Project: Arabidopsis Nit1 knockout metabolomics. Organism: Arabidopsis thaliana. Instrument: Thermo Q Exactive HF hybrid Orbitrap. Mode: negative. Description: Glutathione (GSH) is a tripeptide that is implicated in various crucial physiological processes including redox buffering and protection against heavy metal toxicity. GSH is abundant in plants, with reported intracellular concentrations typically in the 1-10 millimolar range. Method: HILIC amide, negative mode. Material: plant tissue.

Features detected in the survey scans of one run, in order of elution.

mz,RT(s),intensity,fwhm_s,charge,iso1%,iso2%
133.050,453,3.8e6,2,1,6,-
172.061,453,8.5e5,3,-,-,-
352.125,453,6.3e5,2,1,8,-
234.023,454,5.3e5,2,1,11,-
142.998,454,2.4e6,6,1,5,-
87.007,454,1.4e6,3,-,-,-
106.980,455,1.1e6,2,-,-,-
452.923,455,4.9e5,3,-,-,-
520.911,455,2.9e5,3,-,-,-
125.023,455,2.7e5,3,-,-,-
384.936,456,6.8e5,3,-,-,-
248.960,456,2.7e6,3,-,-,-
180.972,456,2.0e6,3,-,-,-
316.948,456,1.5e6,3,-,-,-
184.058,456,5.3e5,3,-,-,-
346.019,456,5.2e5,4,-,-,-
490.013,456,3.7e5,4,-,-,-
332.982,456,3.2e5,4,-,-,-
218.036,456,3.1e5,3,-,-,-
338.074,456,2.8e5,2,-,-,-
414.007,456,2.5e5,4,-,-,-
504.029,457,3.6e6,5,1,16,14
278.032,457,2.4e6,4,-,-,-
196.022,457,1.4e6,4,-,-,-
243.012,457,1.4e6,3,-,-,-
341.109,457,7.3e5,4,-,-,-
231.048,457,7.2e5,4,-,-,-
572.017,457,6.6e5,4,-,-,-
384.080,457,6.1e5,3,-,-,-
223.028,457,5.9e5,4,-,-,-
222.983,457,3.8e5,4,-,-,-
174.967,457,3.6e5,5,-,-,-
214.033,457,3.4e5,3,-,-,-
176.020,457,2.8e5,3,-,-,-
247.044,457,2.7e5,4,-,-,-
97.028,457,2.5e5,3,-,-,-
173.005,457,5.1e5,3,-,-,-
227.077,457,3.3e5,2,-,-,-
343.125,457,4.3e6,3,1,14,2
131.034,457,3.1e6,5,1,7,-
